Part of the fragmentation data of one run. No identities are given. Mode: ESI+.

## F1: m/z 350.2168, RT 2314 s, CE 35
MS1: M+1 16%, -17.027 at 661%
340.7639   7
336.1029   6
333.1400   29
332.1338   100
329.0244   5
323.1775   8
322.3961   13
321.2113   10
318.2828   8
306.0650   40
304.1295   14
289.9503   15
285.7032   5
269.0752   5
253.0589   4
250.2015   16
244.2475   4
216.1301   14
203.0204   5
200.1098   9
189.1215   30
185.1161   15

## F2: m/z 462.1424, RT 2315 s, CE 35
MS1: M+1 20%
444.2802   2
300.0239   100
282.7737   3
213.0254   3
211.0738   17

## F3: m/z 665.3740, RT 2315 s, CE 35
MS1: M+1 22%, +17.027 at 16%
651.2543   20
647.3229   100
644.8674   52
640.7381   77
629.3106   55
625.0140   17
603.1854   19
587.3934   16
576.8471   13
549.6191   22
543.4020   24
542.7664   12
533.4827   13
512.3306   19
485.1649   14
483.1407   15
463.2187   43
443.1196   30
384.9673   20
371.2777   16
367.1263   23
353.1260   12

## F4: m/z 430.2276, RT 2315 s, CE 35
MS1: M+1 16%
412.4000   18
411.3289   7
294.8736   5
280.8650   100
279.9806   9
268.2413   3
258.8853   3
258.1974   3
250.9361   17
250.2993   6
182.0329   3
161.1129   2

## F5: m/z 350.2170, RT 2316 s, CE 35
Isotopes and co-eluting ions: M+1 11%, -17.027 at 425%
340.8266   13
338.0353   6
333.2363   41
332.3140   100
331.6952   30
321.2016   6
320.1932   6
307.9619   6
306.2546   24
303.9235   14
290.1777   6
274.3181   6
270.0913   6
248.2816   6
216.1212   25
215.2748   6
211.0626   8
203.1081   7
201.1469   6
189.0697   32
185.0502   13
153.1240   7

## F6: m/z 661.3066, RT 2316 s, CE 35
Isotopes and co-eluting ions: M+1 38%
652.5367   23
643.8304   33
643.2303   100
634.3066   16
630.5414   11
629.2664   29
599.5638   15
595.5480   17
589.1650   13
567.0099   22
543.0209   21
538.7137   14
514.6804   15
498.2194   18
497.2227   23
485.4343   40
467.2851   25
427.2188   31
424.0410   19
409.1232   16
402.4736   31
393.3911   24

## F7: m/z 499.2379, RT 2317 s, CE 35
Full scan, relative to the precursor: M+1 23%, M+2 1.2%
481.3760   79
480.5219   50
454.2256   15
399.0197   20
377.0507   13
353.1100   100
352.1005   51
338.8098   17
337.1605   19
335.1750   32
322.9982   28
307.0797   94
306.1217   86
289.0693   21
288.0297   20
277.0090   51
251.1772   12
231.0867   12
194.1430   28
193.0060   37
176.9816   26
160.9748   45

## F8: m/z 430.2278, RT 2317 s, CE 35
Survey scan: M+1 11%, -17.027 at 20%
411.2014   4
385.1668   2
295.1016   8
280.7669   100
279.6936   6
251.0117   20
250.2527   4

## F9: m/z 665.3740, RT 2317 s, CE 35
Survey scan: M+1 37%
647.3741   100
640.7541   86
636.0975   13
633.3951   24
619.1063   36
608.8334   27
602.9100   28
599.0367   13
585.4965   17
574.6114   13
551.7678   21
548.0780   19
508.3099   12
502.8420   25
489.3472   27
485.2738   15
467.3774   26
460.9737   21
443.2327   32
367.2656   16
345.3786   15
325.0641   22

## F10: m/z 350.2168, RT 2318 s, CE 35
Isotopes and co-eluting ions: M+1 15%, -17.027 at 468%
341.7007   5
340.9866   7
335.0943   6
333.0792   27
332.0936   100
328.8933   4
327.7469   6
322.7326   10
320.1593   9
314.6676   5
313.7762   8
307.3633   5
306.2544   40
304.8665   3
304.0931   9
286.0761   7
284.6922   4
243.1766   8
216.1677   11
211.1941   5
189.0789   24
185.2211   14

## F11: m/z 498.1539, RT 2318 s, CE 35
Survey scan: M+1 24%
480.1725   25
479.4610   17
461.3372   3
454.3183   6
422.9881   3
409.9349   4
369.0991   14
352.1217   88
335.2180   3
332.0754   3
306.0159   100
288.1794   21
277.1074   8
266.0644   2
251.0154   21
249.0534   9
236.0054   3
230.9623   10
213.1777   2
193.0262   33
176.9834   16
161.0271   13

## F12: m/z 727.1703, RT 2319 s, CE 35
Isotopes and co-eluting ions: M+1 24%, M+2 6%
709.5493   3
708.6279   3
565.2527   12
564.4364   2
547.3268   4
479.1187   100
359.1613   5
317.1738   100

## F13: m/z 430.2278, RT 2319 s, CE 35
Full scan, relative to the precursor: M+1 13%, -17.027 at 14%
412.6783   14
294.9324   10
280.9651   100
280.3085   32
258.8446   8
251.0307   21

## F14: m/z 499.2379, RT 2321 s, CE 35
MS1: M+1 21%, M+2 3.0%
481.1333   95
480.0946   30
463.1440   12
455.3132   15
376.9833   17
353.1757   100
352.1140   52
338.8197   45
335.3281   23
331.3086   15
323.2017   15
320.7369   34
307.0776   56
306.0140   72
289.1384   23
288.0969   19
276.9975   28
231.1277   11
194.0884   17
193.0811   39
177.0262   19
161.0031   38

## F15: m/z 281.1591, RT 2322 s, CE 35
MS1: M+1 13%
271.9234   6
266.0396   12
265.0781   14
264.1706   12
263.0775   100
257.0140   7
253.1932   26
249.2405   15
245.2560   20
239.2870   10
237.0192   18
236.1471   8
235.1599   29
219.1353   15
197.1338   11
193.1701   6
190.9999   7
157.1544   13
155.1354   9
147.0270   6
123.1331   6
118.8820   34

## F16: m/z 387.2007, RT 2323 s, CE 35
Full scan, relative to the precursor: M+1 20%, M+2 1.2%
368.9787   57
351.0978   3
328.8152   4
267.0921   3
224.8720   36
213.2042   3
207.0307   100
189.1288   11
165.0845   3
163.0228   3
161.1054   4
149.0570   9
147.1436   3

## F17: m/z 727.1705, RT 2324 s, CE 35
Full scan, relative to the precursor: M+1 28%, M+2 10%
709.4050   8
708.2653   5
677.4801   3
667.3989   2
565.2641   12
547.2131   4
479.1345   100
461.2231   3
425.4404   3
359.3767   6
317.1673   99
302.1477   5

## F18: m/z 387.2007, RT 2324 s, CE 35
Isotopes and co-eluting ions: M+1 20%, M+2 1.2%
379.0786   61
373.3441   10
371.3514   15
370.2829   85
364.8265   14
356.3060   16
352.1624   33
344.2428   36
330.3842   14
322.9083   27
322.1709   100
316.2438   9
300.3654   9
292.9941   16
273.7518   9
267.1781   21
259.0788   9
249.0026   12
228.7355   16
226.0159   19
213.1237   13
208.1707   26

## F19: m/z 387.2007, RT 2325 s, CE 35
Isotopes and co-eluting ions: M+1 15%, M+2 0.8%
368.8504   53
351.1690   2
328.9439   4
225.0212   34
224.2557   4
207.0770   100
189.1937   11
165.0291   2
163.0688   2
161.0862   5
149.0485   10
147.1076   2
135.1161   2
119.0617   2

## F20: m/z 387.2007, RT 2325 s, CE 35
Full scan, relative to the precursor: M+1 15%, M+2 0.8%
378.8058   21
370.1877   100
356.3714   7
352.9441   7
350.8986   8
344.2797   10
328.2010   5
321.2343   5
307.1293   12
301.1237   5
299.0016   5
268.1750   6
267.2796   7
262.9492   5
251.0005   8
247.0703   5
227.8016   8
227.1929   11
226.0508   19
208.0973   21
190.0570   6
126.8716   5

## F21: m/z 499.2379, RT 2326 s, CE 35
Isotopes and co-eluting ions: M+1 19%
483.3383   100
482.4324   32
466.8428   18
465.2950   18
457.3578   18
456.2624   12
455.3453   16
441.0520   14
437.1534   13
422.7031   10
419.7306   23
414.1161   23
413.2188   15
397.1858   11
369.2647   51
351.3733   12
339.3199   31
335.1125   33
317.3529   12
309.1614   10
253.2419   10
177.1384   15

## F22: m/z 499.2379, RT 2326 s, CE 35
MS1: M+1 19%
482.2492   100
471.0872   10
464.3905   43
456.1812   26
413.4714   18
371.0264   20
367.2275   13
354.1154   55
353.2411   23
352.0441   13
348.6666   12
338.3735   17
336.2673   32
333.8362   14
324.2230   14
308.1917   97
307.0831   11
306.0942   11
253.2670   13
193.1253   16
179.0127   17
177.2167   10

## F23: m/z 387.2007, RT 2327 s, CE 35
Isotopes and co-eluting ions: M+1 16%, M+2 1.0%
368.9392   37
368.1584   9
367.3549   3
225.0900   26
207.0350   100
189.1569   10
165.0991   3
163.0286   4
161.1057   3
149.0030   9
147.0663   2
119.0692   3

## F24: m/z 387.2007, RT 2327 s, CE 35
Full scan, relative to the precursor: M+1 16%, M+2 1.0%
374.0362   6
372.3430   8
371.1839   8
370.0428   100
369.4281   5
368.8086   11
363.6623   6
356.3460   8
352.1886   7
344.2453   13
334.3492   10
329.9402   18
315.7461   7
306.0845   7
267.1194   6
226.0766   29
225.0963   11
208.1092   68
207.1224   43
161.9486   5
161.0709   6
135.9687   6

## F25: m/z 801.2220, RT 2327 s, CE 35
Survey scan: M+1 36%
301.0893   100
286.1680   7

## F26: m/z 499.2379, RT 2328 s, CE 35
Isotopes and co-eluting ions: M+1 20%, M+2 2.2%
482.3270   100
481.3936   11
464.3172   10
455.4579   14
441.2227   8
436.1924   9
413.2939   26
410.3628   10
409.4496   10
371.0363   9
354.1359   68
353.0272   18
338.2371   14
335.9600   10
319.0867   10
308.2078   81
307.3322   13
306.2621   10
290.1550   18
192.9902   26
161.9191   16
161.0536   13

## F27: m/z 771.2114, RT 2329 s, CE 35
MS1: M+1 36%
301.1605   100
286.1253   13
271.0964   5
268.0915   4
258.1441   6
230.0856   2
229.0834   3

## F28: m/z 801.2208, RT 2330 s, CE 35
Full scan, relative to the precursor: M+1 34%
301.1230   100
286.1254   9

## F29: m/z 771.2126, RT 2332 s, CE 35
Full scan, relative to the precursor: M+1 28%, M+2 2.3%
301.0954   100
286.1595   14
271.1682   6
268.0544   3
258.1528   5
257.0009   3
230.0501   2
228.9677   3

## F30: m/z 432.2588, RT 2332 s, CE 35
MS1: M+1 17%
415.1532   3
414.2358   3
413.1678   4
386.9071   85
386.2125   11
369.0124   24
368.2047   6
367.4494   2
224.8731   48
223.7638   2
207.0298   100
189.1292   8
183.1050   3
165.1588   3
162.9711   3
161.1397   3
149.0618   7

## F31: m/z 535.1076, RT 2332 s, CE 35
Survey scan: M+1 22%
449.1035   9
287.0700   100

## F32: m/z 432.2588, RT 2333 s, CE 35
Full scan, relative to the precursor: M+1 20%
415.2127   3
414.1532   3
386.8443   100
368.8389   29
367.9478   3
224.9200   40
224.2570   7
207.0875   100
189.1906   9
183.0659   3
165.0574   3
162.9717   2
161.1557   3
149.0883   6

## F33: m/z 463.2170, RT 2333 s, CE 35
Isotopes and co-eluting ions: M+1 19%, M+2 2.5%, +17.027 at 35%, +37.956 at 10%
453.6519   8
445.3362   14
444.4300   13
427.2049   4
419.2542   100
398.4901   3
396.6503   3
382.2348   13
377.2496   4
375.3595   3
374.3777   26
331.1854   8
308.1218   3
301.1109   48
300.0854   25
286.9959   3
283.1022   3
265.2062   3
214.0938   4
211.9171   3
210.9736   6
168.9537   4

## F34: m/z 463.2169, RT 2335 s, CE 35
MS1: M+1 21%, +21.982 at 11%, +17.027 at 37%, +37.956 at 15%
453.4717   4
445.2767   14
444.5148   12
443.7741   5
427.2726   3
426.3905   2
419.3145   100
417.3747   3
397.1986   3
382.9218   3
382.1681   9
377.4124   3
373.1991   4
330.9018   6
315.2542   2
308.2235   2
301.1598   42
300.0212   19
287.1919   3
282.9990   3
265.0598   3
211.1335   4

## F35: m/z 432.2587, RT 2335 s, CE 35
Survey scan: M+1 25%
414.1506   3
386.9306   87
386.2086   10
368.9727   28
367.7920   5
225.0312   38
207.0543   100
189.1665   9
162.9854   3
161.1278   2
149.1232   7

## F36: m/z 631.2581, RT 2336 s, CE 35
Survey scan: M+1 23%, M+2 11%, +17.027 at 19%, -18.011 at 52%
613.3524   80
612.3487   80
600.3782   14
596.4871   13
587.0870   15
585.3380   13
584.1057   44
578.4995   13
540.4822   12
510.2665   12
501.1000   15
499.1364   17
498.3340   57
497.4862   51
496.2234   24
487.2668   13
469.4173   22
468.3218   100
455.4016   59
438.2350   12
313.2063   12
182.1022   12

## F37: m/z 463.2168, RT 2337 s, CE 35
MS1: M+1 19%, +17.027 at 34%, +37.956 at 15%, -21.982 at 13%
445.2194   17
444.1676   9
426.5119   2
419.2479   100
383.3218   3
382.1007   9
331.1192   5
315.2293   2
301.1632   33
300.0824   14
287.2829   2
283.2128   4
211.1194   4
169.0735   3
151.0801   4

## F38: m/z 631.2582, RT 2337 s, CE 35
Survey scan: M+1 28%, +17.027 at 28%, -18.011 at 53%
613.3189   63
612.5560   21
611.2442   13
594.7463   38
583.3253   14
569.4602   14
540.2350   11
538.7369   12
513.2286   13
499.3016   21
498.3337   50
497.3789   27
483.3836   14
469.2389   24
468.2849   100
455.2585   71
451.2026   15
438.7097   21
437.3047   11
428.3241   22
401.3668   13
249.2529   12

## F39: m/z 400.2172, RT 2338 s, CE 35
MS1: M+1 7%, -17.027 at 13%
391.1386   13
383.1289   19
382.3242   100
373.3773   6
372.1270   9
364.3877   9
359.0521   6
357.1847   10
354.3188   6
333.8777   8
319.1315   6
316.2378   6
313.1094   5
294.7929   65
290.1435   6
278.9054   10
268.1599   5
258.9175   19
258.2968   13
240.9767   5
237.8739   10
134.8695   11

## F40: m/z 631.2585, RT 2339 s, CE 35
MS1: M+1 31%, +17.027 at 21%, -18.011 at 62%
621.7214   26
613.2964   96
612.4915   38
598.1567   13
588.9061   11
587.1239   39
584.1676   42
569.2944   15
540.7965   11
528.3037   14
501.3871   16
499.1948   21
498.4268   24
497.6816   27
481.2111   15
469.2759   49
468.2955   100
455.3225   80
450.3817   20
440.3991   17
436.8424   26
428.4714   13

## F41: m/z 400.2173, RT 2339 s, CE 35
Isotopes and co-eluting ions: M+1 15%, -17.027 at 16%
391.1222   12
382.9461   64
382.1331   77
379.4180   6
372.3303   6
364.0755   13
357.4363   6
354.0566   9
342.1938   6
340.0291   6
295.1187   100
293.1941   6
258.7383   29
250.8430   43
241.0320   5
238.2801   6
232.0311   6
220.9582   8
220.0645   14
162.9770   8
152.0556   15
149.9694   5

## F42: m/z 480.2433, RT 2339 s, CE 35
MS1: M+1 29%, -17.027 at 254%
463.2793   12
462.2286   77
461.5284   12
444.4966   16
437.2431   9
436.2354   90
418.3892   10
416.3325   16
359.2648   100
341.1174   47
329.1727   10
327.2496   12
323.3885   10
318.0974   82
316.9742   54
314.1563   8
311.0091   12
302.3684   11
299.8495   25
289.7669   13
234.9714   17
193.0446   11

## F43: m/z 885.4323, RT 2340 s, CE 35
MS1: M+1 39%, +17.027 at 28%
867.3917   100
866.4796   49
864.2312   46
849.3909   72
848.7243   31
844.0004   38
831.5676   15
821.4379   81
817.3337   11
761.2324   14
753.0893   20
740.5413   12
616.9347   34
560.3782   25
529.5200   24
505.6954   12
467.1118   17
384.2866   20
367.0682   17
326.1010   11
323.8513   10
299.3138   17

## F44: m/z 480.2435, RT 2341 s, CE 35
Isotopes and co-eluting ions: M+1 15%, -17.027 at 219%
470.9567   11
463.7569   11
462.3617   27
461.2600   9
449.4753   7
444.3562   8
436.2289   36
435.3300   11
434.2507   11
426.4384   7
405.1986   6
390.1659   11
359.0670   100
341.1946   37
318.2736   65
317.2098   20
300.1947   14
291.1649   6
273.0848   6
255.0547   6
235.0294   10
161.0919   6

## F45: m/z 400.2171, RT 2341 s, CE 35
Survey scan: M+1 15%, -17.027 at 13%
391.8758   3
384.2683   3
383.0847   21
382.4221   57
364.6648   5
357.2251   3
353.7975   3
340.0090   2
339.1767   2
325.2399   3
312.3055   4
294.8462   100
258.8966   28
258.1269   5
250.7218   27
241.1625   3
162.8950   3
144.8806   2
134.9722   2
115.0552   5

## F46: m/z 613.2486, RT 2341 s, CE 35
595.2796   100
594.3422   66
585.3209   10
577.0683   30
569.3090   10
567.4944   9
548.6200   15
533.4684   13
515.0860   10
481.2079   47
470.7897   12
466.4952   9
451.1044   28
450.3436   21
437.3254   18
432.0743   18
419.0689   17
405.3163   9
349.2909   9
339.3437   10
275.2661   20
256.9930   21

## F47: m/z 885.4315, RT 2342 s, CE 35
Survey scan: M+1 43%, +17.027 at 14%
872.2079   33
867.3135   62
866.1713   22
851.2722   19
849.2831   100
845.1778   17
844.0077   16
842.6845   14
841.1835   46
837.4827   12
831.5530   18
821.2768   53
817.5730   20
727.4594   25
723.0724   13
692.4227   12
537.3771   23
529.3485   27
433.3386   11
385.2150   20
383.8108   23
267.0847   14

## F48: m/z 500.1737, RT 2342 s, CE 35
482.2308   29
481.1767   4
380.0282   12
335.1005   3
324.1284   3
308.1049   100
306.1340   4
288.2317   2
204.1533   4
193.1272   3
179.1181   6
162.0544   15
161.0865   2
144.0811   5

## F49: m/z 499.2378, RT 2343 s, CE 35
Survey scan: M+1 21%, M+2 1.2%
490.4114   11
481.2104   100
480.5457   42
463.3653   42
462.7312   21
455.2052   24
445.3445   17
440.1731   12
412.3662   16
367.2203   11
351.2430   14
339.0021   25
337.4100   10
336.7188   10
335.2359   47
333.1508   20
323.1133   25
320.8016   49
319.0688   31
161.0617   25
144.9504   10
143.0522   19

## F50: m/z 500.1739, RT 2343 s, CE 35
482.2398   25
481.2769   4
380.2072   13
338.3645   3
324.1578   3
308.1397   100
306.2192   3
288.0924   2
204.1995   3
193.0302   2
179.0771   7
162.0350   14
144.0695   6

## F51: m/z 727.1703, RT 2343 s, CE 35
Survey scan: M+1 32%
718.1537   9
714.0844   16
710.2604   31
709.2943   39
689.0579   9
666.0836   12
606.4857   16
566.1796   19
565.1452   11
548.1496   18
504.1326   9
480.3332   22
479.3589   68
462.4321   8
461.8170   8
430.1831   8
426.1283   10
413.3354   11
382.1830   8
359.2251   9
318.1633   57
317.0443   100

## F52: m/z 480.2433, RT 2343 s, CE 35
471.1529   11
465.0451   9
462.7868   5
462.0047   40
457.7289   7
444.2882   7
436.3533   35
435.0794   6
434.3501   5
406.7313   5
371.3374   5
359.0357   100
341.2592   24
329.3046   8
327.3649   4
318.1434   28
317.1388   17
311.0883   5
300.2021   16
281.9808   8
205.0779   5
179.1864   7

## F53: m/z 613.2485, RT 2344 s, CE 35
595.3216   100
594.4269   73
577.4579   11
576.7466   12
569.3248   12
568.3389   19
547.4893   12
537.7719   18
524.3669   22
483.1432   12
481.2764   46
465.0003   16
463.3422   11
451.2480   26
450.3981   14
437.3440   41
431.2365   20
420.3808   11
419.0513   10
287.1511   11
275.2563   15
261.2584   14

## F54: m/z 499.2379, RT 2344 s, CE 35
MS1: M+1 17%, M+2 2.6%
481.3071   100
480.4374   49
463.3254   31
455.4000   14
454.5583   7
418.1668   7
412.3498   12
339.0418   33
338.3840   8
337.2354   5
335.2345   44
333.1737   10
323.1467   28
320.7825   52
319.2060   13
317.1398   5
301.1601   5
289.1127   5
193.1865   5
160.9931   29
159.0248   9
143.1461   12

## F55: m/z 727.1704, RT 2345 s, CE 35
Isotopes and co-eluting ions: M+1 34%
709.3544   14
708.4271   12
705.4886   4
673.3957   4
665.2047   5
660.3737   3
643.1950   3
641.1701   2
636.5045   2
604.9587   4
595.5685   3
565.2595   56
479.1840   63
443.5432   2
359.0158   6
317.1486   100

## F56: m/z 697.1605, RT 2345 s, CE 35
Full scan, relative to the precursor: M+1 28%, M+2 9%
679.3875   21
678.2393   30
670.0416   8
665.2682   46
663.2082   9
661.3366   11
647.4713   6
634.9096   5
630.3867   6
592.7755   11
565.4479   10
564.8126   13
535.1174   74
533.8235   8
521.3459   41
519.8374   12
499.1844   6
449.0664   60
358.2885   11
339.6553   6
316.9958   20
287.0635   100

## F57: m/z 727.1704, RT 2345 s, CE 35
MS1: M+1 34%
712.4812   11
710.2682   41
709.3986   18
699.5920   14
692.1372   12
691.1240   11
683.3122   9
678.6900   10
645.0297   9
642.3662   14
610.2285   17
608.1857   11
566.1856   97
565.1245   47
548.5096   10
547.3463   9
480.2748   61
479.3565   72
318.1255   58
317.1241   100
301.2790   32
254.2268   11

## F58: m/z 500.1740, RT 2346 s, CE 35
482.2548   35
481.2133   10
380.1614   15
339.0740   2
338.2966   2
335.2240   3
324.1404   3
308.1032   100
306.1648   5
288.2415   4
204.0894   5
193.0280   3
179.0407   7
162.0050   13
161.0084   2
144.0262   4

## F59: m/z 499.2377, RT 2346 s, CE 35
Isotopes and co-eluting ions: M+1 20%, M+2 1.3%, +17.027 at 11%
481.2411   100
480.3385   21
463.4427   28
462.7602   7
455.2697   13
454.4117   7
445.3650   9
412.1815   8
353.2174   8
338.8527   53
337.2455   12
335.1789   39
333.1657   8
323.0147   29
321.0966   26
318.9770   20
303.0114   6
301.3111   10
162.8495   8
160.8715   33
144.9721   7
143.0704   16

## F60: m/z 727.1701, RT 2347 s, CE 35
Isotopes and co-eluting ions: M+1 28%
712.8169   2
709.3829   14
708.3749   9
683.4282   4
606.1893   3
605.3298   6
595.2449   2
578.9781   3
565.2468   60
564.4489   9
561.2751   4
551.7673   2
547.1550   7
479.1924   60
461.1451   3
425.2249   4
419.3617   2
359.2087   6
317.1868   100

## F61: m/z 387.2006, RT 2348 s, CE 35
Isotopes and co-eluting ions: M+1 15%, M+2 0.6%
379.7795   6
372.2914   2
370.9753   40
368.9131   3
368.1665   3
353.2659   3
345.2438   7
328.2718   2
288.2790   2
285.1464   2
226.9353   75
223.1766   4
209.0417   100
207.1176   16
205.0988   3
191.1390   21
189.0973   3
163.0659   4
149.0539   10
141.0607   3
124.9566   3

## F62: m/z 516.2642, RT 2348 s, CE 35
507.2186   14
498.2717   100
490.9368   11
488.3481   9
486.1380   20
484.3699   13
483.4527   18
480.5047   11
479.8469   20
472.3469   19
447.0082   10
441.4673   11
431.7009   10
428.1291   15
387.3488   9
368.9606   13
366.1870   49
335.8556   44
332.1416   15
308.0440   9
267.8602   11
177.9510   14

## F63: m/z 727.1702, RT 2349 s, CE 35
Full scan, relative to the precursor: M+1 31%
709.1778   10
708.4177   7
702.6525   3
691.3342   5
683.6666   3
605.3374   2
595.2416   3
565.2234   69
547.1141   7
479.1975   52
433.2048   3
383.2448   3
359.2371   5
317.0999   100
271.2348   2

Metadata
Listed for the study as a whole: Petroselinum crispum, blank sample
Mass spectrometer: LTQ-FT (Thermo Fisher Scientific)
This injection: treatment: cultivation shelf grown; cultivar: Paramount; tissue: shoot
Study: LC-MS analysis of parsley
Repository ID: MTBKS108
